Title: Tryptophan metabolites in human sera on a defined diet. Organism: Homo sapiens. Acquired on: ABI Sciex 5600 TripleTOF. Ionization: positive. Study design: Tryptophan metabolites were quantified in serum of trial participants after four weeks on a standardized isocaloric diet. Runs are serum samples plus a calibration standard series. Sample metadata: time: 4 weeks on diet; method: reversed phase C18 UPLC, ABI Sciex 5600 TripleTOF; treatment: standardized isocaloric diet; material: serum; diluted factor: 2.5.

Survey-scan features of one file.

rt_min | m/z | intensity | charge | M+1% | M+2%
0.58 | 100.047 | 5.7e1 | - | - | -
0.58 | 174.128 | 5.6e1 | - | - | -
0.58 | 135.056 | 5.4e1 | - | - | -
0.58 | 159.155 | 5.3e1 | - | - | -
0.58 | 166.102 | 4.9e1 | - | - | -
0.58 | 134.084 | 4.7e1 | - | - | -
0.58 | 142.098 | 4.3e1 | - | - | -
0.58 | 137.145 | 3.6e1 | - | - | -
0.62 | 61.012 | 1.0e2 | - | - | -
0.62 | 113.044 | 4.9e1 | - | - | -
0.62 | 72.085 | 4.9e1 | - | - | -
0.62 | 191.124 | 4.2e1 | - | - | -
0.62 | 208.118 | 2.9e1 | - | - | -
0.65 | 82.019 | 4.9e2 | - | - | -
0.65 | 112.015 | 4.8e2 | - | - | -
0.65 | 84.965 | 4.6e2 | - | - | -
0.65 | 111.019 | 3.4e2 | - | - | -
0.65 | 235.195 | 1.8e2 | - | - | -
0.65 | 182.980 | 1.8e2 | - | - | -
0.65 | 188.194 | 1.7e2 | - | - | -
0.65 | 125.996 | 1.2e2 | - | - | -
0.65 | 201.093 | 7.5e1 | - | - | -
0.69 | 275.920 | 4.0e2 | - | - | -
0.69 | 203.073 | 2.9e2 | - | - | -
0.69 | 273.975 | 2.9e2 | - | - | -
0.69 | 253.937 | 1.9e2 | - | - | -
0.69 | 173.095 | 1.6e2 | - | - | -
0.69 | 145.184 | 1.1e2 | - | - | -
0.69 | 146.178 | 9.6e1 | - | - | -
0.69 | 152.084 | 9.2e1 | - | - | -
0.69 | 211.164 | 8.9e1 | - | - | -
0.69 | 239.184 | 8.3e1 | - | - | -
0.69 | 172.075 | 4.2e1 | - | - | -
0.73 | 169.111 | 6.4e2 | - | - | -
0.73 | 335.162 | 6.2e2 | 1 | 19 | -
0.73 | 197.120 | 5.4e2 | 1 | 12 | -
0.73 | 413.315 | 4.2e2 | 1 | 28 | -
0.73 | 424.946 | 3.8e2 | - | - | -
0.73 | 309.200 | 3.2e2 | - | - | -
0.73 | 472.045 | 2.9e2 | - | - | -
0.73 | 492.940 | 2.6e2 | - | - | -
0.73 | 449.064 | 2.6e2 | - | - | -
0.73 | 328.091 | 2.4e2 | - | - | -
0.73 | 350.071 | 2.1e2 | - | - | -
0.73 | 394.128 | 1.2e2 | - | - | -
0.73 | 268.055 | 1.2e2 | - | - | -
0.73 | 301.173 | 1.1e2 | - | - | -
0.73 | 381.066 | 1.0e2 | - | - | -
0.73 | 182.098 | 1.0e2 | - | - | -
0.73 | 282.074 | 8.5e1 | - | - | -
0.73 | 201.064 | 8.4e1 | - | - | -
0.73 | 297.202 | 8.0e1 | - | - | -
0.73 | 215.077 | 6.5e1 | - | - | -
0.73 | 254.974 | 4.0e1 | - | - | -
0.77 | 114.075 | 5.9e2 | - | - | -
0.77 | 313.070 | 5.8e2 | - | - | -
0.77 | 136.060 | 4.3e2 | - | - | -
0.77 | 192.096 | 2.7e2 | - | - | -
0.77 | 393.344 | 1.4e2 | - | - | -
0.77 | 239.114 | 1.2e2 | - | - | -
0.77 | 207.072 | 1.2e2 | - | - | -
0.77 | 92.988 | 5.5e1 | - | - | -
0.81 | 178.076 | 5.0e2 | 1 | 13 | -
0.81 | 395.084 | 4.1e2 | - | - | -
0.81 | 393.127 | 2.6e2 | - | - | -
0.81 | 235.081 | 2.4e2 | - | - | -
0.81 | 193.101 | 6.8e1 | - | - | -
0.85 | 380.943 | 3.6e2 | - | - | -
0.85 | 404.051 | 1.7e2 | - | - | -
0.85 | 421.321 | 1.3e2 | - | - | -
0.85 | 152.081 | 5.0e1 | - | - | -
0.88 | 336.053 | 5.4e2 | - | - | -
0.88 | 448.939 | 5.1e2 | - | - | -
0.88 | 447.943 | 4.3e2 | - | - | -
0.88 | 491.090 | 2.6e2 | - | - | -
0.88 | 343.065 | 2.2e2 | - | - | -
0.88 | 423.093 | 2.0e2 | - | - | -
0.88 | 379.947 | 2.0e2 | - | - | -
0.88 | 295.975 | 1.6e2 | - | - | -
0.88 | 389.327 | 1.3e2 | - | - | -
0.88 | 486.066 | 1.2e2 | - | - | -
0.96 | 371.144 | 5.4e2 | - | - | -
0.96 | 125.032 | 2.2e2 | - | - | -
0.96 | 168.079 | 1.4e2 | - | - | -
1.00 | 235.190 | 5.5e2 | - | - | -
1.00 | 138.065 | 4.0e2 | - | - | -
1.00 | 160.111 | 1.4e2 | - | - | -
1.04 | 235.117 | 2.9e2 | - | - | -
1.04 | 53.016 | 1.7e2 | - | - | -
1.08 | 145.062 | 6.0e2 | - | - | -
1.08 | 127.049 | 5.9e2 | - | - | -
1.08 | 219.070 | 5.7e2 | - | - | -
1.08 | 85.034 | 5.0e2 | - | - | -
1.08 | 200.148 | 4.5e2 | - | - | -
1.08 | 215.161 | 4.0e2 | - | - | -
1.08 | 225.280 | 3.8e2 | - | - | -
1.08 | 99.052 | 2.1e2 | - | - | -
1.08 | 136.074 | 1.5e2 | - | - | -
1.08 | 313.177 | 1.2e2 | - | - | -
1.08 | 115.048 | 1.0e2 | - | - | -
1.11 | 186.076 | 5.4e2 | - | - | -
1.11 | 96.968 | 5.3e2 | - | - | -
1.11 | 130.978 | 3.8e2 | - | - | -
1.11 | 112.964 | 2.7e2 | - | - | -
1.11 | 147.060 | 2.4e2 | - | - | -
1.11 | 89.946 | 1.9e2 | - | - | -
1.11 | 353.358 | 1.6e2 | - | - | -
1.11 | 159.134 | 1.5e2 | - | - | -
1.11 | 142.099 | 1.1e2 | - | - | -
1.15 | 102.063 | 6.3e2 | - | - | -
1.15 | 123.066 | 6.1e2 | - | - | -
1.15 | 174.129 | 6.6e1 | - | - | -
1.19 | 78.784 | 4.7e2 | - | - | -
1.19 | 65.003 | 1.0e2 | - | - | -
1.19 | 82.027 | 9.4e1 | - | - | -
1.19 | 271.294 | 6.9e1 | - | - | -
1.23 | 91.060 | 6.3e2 | - | - | -
1.23 | 95.056 | 3.2e2 | - | - | -
1.23 | 113.044 | 2.3e2 | - | - | -
1.23 | 102.099 | 1.4e2 | - | - | -
1.34 | 215.039 | 2.9e2 | - | - | -
1.34 | 111.017 | 1.7e2 | - | - | -
1.34 | 146.095 | 6.8e1 | - | - | -
1.34 | 239.027 | 4.7e1 | - | - | -
1.34 | 130.083 | 2.6e1 | - | - | -
1.38 | 291.102 | 5.4e2 | - | - | -
1.38 | 84.050 | 3.8e2 | - | - | -
1.38 | 352.352 | 3.5e2 | - | - | -
1.38 | 154.100 | 2.7e2 | - | - | -
1.38 | 225.282 | 2.2e2 | - | - | -
1.38 | 344.172 | 1.7e2 | - | - | -
1.38 | 128.080 | 1.2e2 | - | - | -
1.38 | 120.090 | 1.2e2 | - | - | -
1.38 | 226.284 | 1.1e2 | - | - | -
1.38 | 159.059 | 7.3e1 | - | - | -
1.38 | 172.150 | 7.1e1 | - | - | -
1.38 | 171.097 | 7.1e1 | - | - | -
1.38 | 185.110 | 4.9e1 | - | - | -
1.38 | 99.124 | 4.3e1 | - | - | -
1.38 | 159.129 | 4.0e1 | - | - | -
1.38 | 152.047 | 2.7e1 | - | - | -
1.42 | 55.012 | 1.8e2 | - | - | -
1.42 | 307.078 | 1.5e2 | - | - | -
1.42 | 155.095 | 8.1e1 | - | - | -
1.42 | 170.112 | 5.6e1 | - | - | -
1.42 | 57.036 | 2.3e1 | - | - | -
1.50 | 231.108 | 1.3e2 | - | - | -
1.50 | 114.064 | 9.8e1 | - | - | -
1.50 | 150.942 | 8.8e1 | - | - | -
1.50 | 195.136 | 7.7e1 | - | - | -
1.50 | 101.032 | 6.9e1 | - | - | -
1.50 | 102.063 | 5.9e1 | - | - | -
1.50 | 156.117 | 5.0e1 | - | - | -
1.50 | 188.145 | 4.2e1 | - | - | -
1.50 | 114.982 | 2.7e1 | - | - | -
1.61 | 100.084 | 6.2e2 | - | - | -
1.61 | 371.144 | 5.5e2 | - | - | -
1.61 | 149.037 | 4.6e2 | - | - | -
1.61 | 140.106 | 3.9e2 | - | - | -
1.61 | 369.392 | 3.6e2 | - | - | -
1.61 | 131.941 | 3.3e2 | - | - | -
1.61 | 123.064 | 2.6e2 | - | - | -
1.61 | 118.133 | 2.6e2 | - | - | -
1.61 | 173.096 | 2.5e2 | - | - | -
1.61 | 112.966 | 2.3e2 | - | - | -
1.61 | 110.069 | 2.2e2 | - | - | -
1.61 | 113.974 | 2.0e2 | - | - | -
1.61 | 98.066 | 1.9e2 | - | - | -
1.61 | 95.092 | 1.9e2 | - | - | -
1.61 | 373.134 | 1.8e2 | - | - | -
1.61 | 153.142 | 1.8e2 | - | - | -
1.61 | 253.207 | 1.5e2 | - | - | -
1.61 | 163.090 | 1.2e2 | - | - | -
1.61 | 135.127 | 1.1e2 | - | - | -
1.61 | 316.170 | 8.4e1 | - | - | -
1.77 | 335.061 | 2.0e2 | - | - | -
1.77 | 215.038 | 1.6e2 | - | - | -
1.77 | 196.115 | 1.4e2 | - | - | -
1.77 | 223.087 | 1.4e2 | - | - | -
1.77 | 184.113 | 1.3e2 | - | - | -
1.77 | 87.050 | 1.1e2 | - | - | -
1.77 | 172.149 | 8.0e1 | - | - | -
1.77 | 381.317 | 6.7e1 | - | - | -
1.77 | 209.140 | 6.6e1 | - | - | -
1.77 | 193.144 | 6.4e1 | - | - | -
1.77 | 121.111 | 6.3e1 | - | - | -
1.77 | 270.306 | 6.3e1 | - | - | -
1.77 | 112.085 | 5.9e1 | - | - | -
1.77 | 81.076 | 5.9e1 | - | - | -
1.77 | 116.116 | 5.0e1 | - | - | -
1.77 | 111.090 | 4.8e1 | - | - | -
1.77 | 130.134 | 3.5e1 | - | - | -
1.80 | 55.012 | 1.8e2 | - | - | -
1.80 | 234.116 | 1.4e2 | - | - | -
1.80 | 141.176 | 1.4e2 | - | - | -
1.80 | 217.127 | 1.3e2 | - | - | -
1.80 | 155.097 | 1.2e2 | - | - | -
1.80 | 132.077 | 1.1e2 | - | - | -
1.80 | 152.085 | 9.8e1 | - | - | -
1.80 | 137.072 | 9.3e1 | - | - | -
1.80 | 111.053 | 8.8e1 | - | - | -
1.80 | 85.107 | 8.1e1 | - | - | -
1.80 | 183.124 | 7.0e1 | - | - | -
1.80 | 90.061 | 6.8e1 | - | - | -
1.80 | 122.106 | 6.8e1 | - | - | -
1.80 | 169.114 | 6.3e1 | - | - | -
1.80 | 90.909 | 5.0e1 | - | - | -
1.80 | 170.135 | 4.8e1 | - | - | -
1.80 | 203.199 | 4.5e1 | - | - | -
1.80 | 157.112 | 4.4e1 | - | - | -
1.80 | 108.089 | 4.0e1 | - | - | -
1.80 | 137.143 | 3.6e1 | - | - | -
1.80 | 174.128 | 3.6e1 | - | - | -
1.80 | 125.105 | 3.4e1 | - | - | -
1.80 | 137.107 | 3.2e1 | - | - | -
1.80 | 60.084 | 2.6e1 | - | - | -
1.80 | 185.207 | 2.3e1 | - | - | -
1.84 | 133.940 | 3.9e2 | - | - | -
1.84 | 149.038 | 3.6e2 | - | - | -
1.84 | 145.062 | 3.4e2 | - | - | -
1.84 | 131.941 | 3.1e2 | - | - | -
1.84 | 80.055 | 2.6e2 | - | - | -
1.84 | 219.195 | 2.6e2 | - | - | -
1.84 | 220.206 | 2.1e2 | - | - | -
1.84 | 144.117 | 2.1e2 | - | - | -
1.84 | 154.099 | 1.7e2 | - | - | -
1.84 | 114.101 | 1.6e2 | - | - | -
1.84 | 183.094 | 1.5e2 | - | - | -
1.84 | 313.180 | 1.5e2 | - | - | -
1.84 | 127.159 | 1.3e2 | - | - | -
1.84 | 100.083 | 1.3e2 | - | - | -
1.84 | 176.945 | 1.3e2 | - | - | -
1.84 | 98.067 | 1.3e2 | - | - | -
1.84 | 135.090 | 1.2e2 | - | - | -
1.84 | 146.093 | 1.2e2 | - | - | -
1.84 | 160.112 | 1.1e2 | - | - | -
1.84 | 158.169 | 1.1e2 | - | - | -
1.84 | 109.037 | 1.1e2 | - | - | -
1.84 | 135.057 | 1.1e2 | - | - | -
1.84 | 163.126 | 1.0e2 | - | - | -
1.84 | 177.074 | 9.4e1 | - | - | -
1.84 | 123.091 | 9.1e1 | - | - | -
1.84 | 211.132 | 8.5e1 | - | - | -
1.84 | 97.073 | 8.1e1 | - | - | -
1.84 | 124.052 | 7.8e1 | - | - | -
1.84 | 97.108 | 6.9e1 | - | - | -
1.84 | 171.161 | 6.1e1 | - | - | -
1.84 | 108.053 | 6.1e1 | - | - | -
1.84 | 165.106 | 6.0e1 | - | - | -
1.84 | 88.082 | 4.8e1 | - | - | -
1.84 | 99.090 | 3.5e1 | - | - | -
1.88 | 148.946 | 5.0e2 | - | - | -
1.88 | 101.068 | 8.4e1 | - | - | -
1.88 | 168.082 | 7.5e1 | - | - | -
1.88 | 148.110 | 4.3e1 | - | - | -
1.92 | 353.357 | 5.3e2 | - | - | -
1.92 | 367.190 | 4.2e2 | - | - | -
1.92 | 385.353 | 2.9e2 | - | - | -
1.92 | 391.329 | 2.8e2 | - | - | -
1.92 | 150.943 | 2.7e2 | - | - | -
1.92 | 341.132 | 2.7e2 | - | - | -
1.92 | 98.992 | 2.6e2 | - | - | -
1.92 | 226.285 | 2.4e2 | - | - | -
1.92 | 107.915 | 2.4e2 | - | - | -
1.92 | 155.193 | 2.1e2 | - | - | -
1.92 | 156.118 | 1.9e2 | - | - | -
1.92 | 130.096 | 1.8e2 | - | - | -
1.92 | 358.243 | 1.8e2 | - | - | -
1.92 | 253.208 | 1.8e2 | - | - | -
1.92 | 279.123 | 1.8e2 | - | - | -
1.92 | 351.345 | 1.8e2 | - | - | -
1.92 | 219.125 | 1.8e2 | - | - | -
1.92 | 172.113 | 1.7e2 | - | - | -
1.92 | 142.099 | 1.7e2 | - | - | -
1.92 | 195.088 | 1.6e2 | - | - | -
1.92 | 137.934 | 1.5e2 | - | - | -
1.92 | 355.149 | 1.5e2 | - | - | -
1.92 | 184.078 | 1.1e2 | - | - | -
1.92 | 125.996 | 1.0e2 | - | - | -
1.92 | 281.083 | 1.0e2 | - | - | -
1.92 | 138.066 | 9.9e1 | - | - | -
1.92 | 134.084 | 8.3e1 | - | - | -
1.92 | 185.148 | 8.2e1 | - | - | -
1.92 | 112.049 | 7.6e1 | - | - | -
1.92 | 169.076 | 6.4e1 | - | - | -
1.92 | 107.094 | 5.6e1 | - | - | -
1.92 | 111.126 | 5.1e1 | - | - | -
1.92 | 115.048 | 4.5e1 | - | - | -
1.92 | 145.115 | 3.3e1 | - | - | -
1.92 | 183.082 | 3.2e1 | - | - | -
1.92 | 150.142 | 3.1e1 | - | - | -
2.00 | 162.074 | 2.8e2 | - | - | -
2.00 | 313.177 | 1.7e2 | - | - | -
2.00 | 384.345 | 1.5e2 | - | - | -
2.00 | 271.293 | 1.4e2 | - | - | -
2.00 | 235.194 | 1.4e2 | - | - | -
2.00 | 109.110 | 9.6e1 | - | - | -
2.00 | 367.343 | 7.8e1 | - | - | -
2.00 | 151.125 | 7.4e1 | - | - | -
2.00 | 282.311 | 7.1e1 | - | - | -
2.00 | 139.051 | 6.4e1 | - | - | -
2.00 | 395.380 | 5.3e1 | - | - | -
2.00 | 165.143 | 5.0e1 | - | - | -
2.00 | 273.196 | 3.6e1 | - | - | -
2.03 | 136.087 | 5.0e2 | - | - | -
2.03 | 94.072 | 3.5e2 | - | - | -
2.03 | 135.939 | 1.6e2 | - | - | -
2.03 | 173.095 | 1.6e2 | - | - | -
2.03 | 163.101 | 1.5e2 | - | - | -
2.03 | 174.071 | 1.4e2 | - | - | -
2.03 | 158.132 | 1.1e2 | - | - | -
2.03 | 201.976 | 8.5e1 | - | - | -
2.03 | 153.068 | 6.5e1 | - | - | -
2.03 | 192.052 | 6.3e1 | - | - | -
2.03 | 139.015 | 5.9e1 | - | - | -
2.03 | 189.978 | 5.5e1 | - | - | -
2.03 | 153.106 | 5.3e1 | - | - | -
2.03 | 186.130 | 5.3e1 | - | - | -
2.03 | 221.139 | 5.1e1 | - | - | -
2.03 | 109.073 | 4.9e1 | - | - | -
2.03 | 166.915 | 3.8e1 | - | - | -
2.03 | 130.944 | 3.5e1 | - | - | -
2.07 | 126.066 | 1.5e2 | - | - | -
2.07 | 141.104 | 1.2e2 | - | - | -
2.11 | 127.049 | 2.9e2 | - | - | -
2.11 | 60.048 | 1.7e2 | - | - | -
2.11 | 69.049 | 1.2e2 | - | - | -
2.11 | 144.078 | 1.0e2 | - | - | -
2.11 | 70.069 | 3.6e1 | - | - | -
2.19 | 234.043 | 3.8e2 | - | - | -
2.19 | 189.026 | 2.2e2 | - | - | -
2.19 | 155.016 | 2.1e2 | - | - | -
2.19 | 59.052 | 1.9e2 | - | - | -
2.19 | 190.011 | 9.1e1 | - | - | -
2.19 | 151.090 | 7.7e1 | - | - | -
2.19 | 147.995 | 5.8e1 | - | - | -
2.19 | 123.127 | 5.2e1 | - | - | -
2.19 | 175.132 | 5.1e1 | - | - | -
2.19 | 146.040 | 5.0e1 | - | - | -
2.19 | 172.011 | 3.3e1 | - | - | -
2.19 | 241.056 | 3.2e1 | - | - | -
2.23 | 188.086 | 5.9e2 | - | - | -
2.23 | 119.717 | 4.2e2 | - | - | -
2.23 | 165.583 | 2.5e2 | - | - | -
2.23 | 148.088 | 2.3e2 | - | - | -
2.23 | 91.061 | 2.3e2 | - | - | -
2.23 | 77.043 | 2.0e2 | - | - | -
2.23 | 93.077 | 1.9e2 | - | - | -
2.23 | 79.059 | 1.7e2 | - | - | -
2.23 | 210.071 | 1.2e2 | - | - | -
2.23 | 50.018 | 6.8e1 | - | - | -
2.23 | 182.098 | 6.7e1 | - | - | -
2.26 | 250.063 | 1.1e2 | - | - | -
2.26 | 354.361 | 1.1e2 | - | - | -
2.26 | 141.067 | 1.0e2 | - | - | -
2.26 | 105.078 | 7.3e1 | - | - | -
2.26 | 211.075 | 4.0e1 | - | - | -
2.34 | 183.130 | 4.3e2 | - | - | -
2.34 | 194.138 | 9.7e1 | - | - | -
2.34 | 234.006 | 8.8e1 | - | - | -
2.34 | 113.069 | 7.6e1 | - | - | -
2.34 | 383.336 | 6.9e1 | - | - | -
2.34 | 124.050 | 6.6e1 | - | - | -
2.34 | 182.081 | 4.0e1 | - | - | -
2.34 | 131.096 | 3.6e1 | - | - | -
2.38 | 101.067 | 1.4e2 | - | - | -
2.38 | 279.163 | 9.6e1 | - | - | -
2.38 | 381.320 | 6.2e1 | - | - | -
2.38 | 139.975 | 4.9e1 | - | - | -
2.38 | 215.994 | 4.8e1 | - | - | -
2.38 | 163.124 | 4.8e1 | - | - | -
2.38 | 219.987 | 3.3e1 | - | - | -
2.42 | 168.062 | 3.3e2 | - | - | -
2.42 | 55.057 | 3.1e1 | - | - | -
2.46 | 247.155 | 6.3e2 | - | - | -
2.46 | 64.002 | 1.4e2 | - | - | -
2.46 | 151.074 | 1.1e2 | - | - | -
2.46 | 98.068 | 8.9e1 | - | - | -
2.46 | 157.098 | 7.3e1 | - | - | -
2.46 | 293.888 | 7.1e1 | - | - | -
2.46 | 133.039 | 4.0e1 | - | - | -
2.46 | 223.932 | 3.5e1 | - | - | -
2.46 | 177.073 | 3.5e1 | - | - | -
2.46 | 130.134 | 2.8e1 | - | - | -
2.49 | 223.130 | 3.5e2 | - | - | -
2.49 | 203.073 | 1.9e2 | - | - | -
2.49 | 132.076 | 9.7e1 | - | - | -
2.49 | 185.004 | 9.2e1 | - | - | -
2.49 | 111.089 | 8.6e1 | - | - | -
2.49 | 225.095 | 8.1e1 | - | - | -
2.49 | 199.195 | 7.7e1 | - | - | -
2.49 | 170.096 | 7.1e1 | - | - | -
2.49 | 147.057 | 6.2e1 | - | - | -
2.49 | 115.949 | 5.8e1 | - | - | -
2.49 | 185.208 | 5.5e1 | - | - | -
2.49 | 100.049 | 4.7e1 | - | - | -
2.49 | 163.955 | 3.9e1 | - | - | -
2.49 | 108.970 | 3.5e1 | - | - | -
2.53 | 227.163 | 7.2e1 | - | - | -
2.53 | 75.049 | 6.9e1 | - | - | -
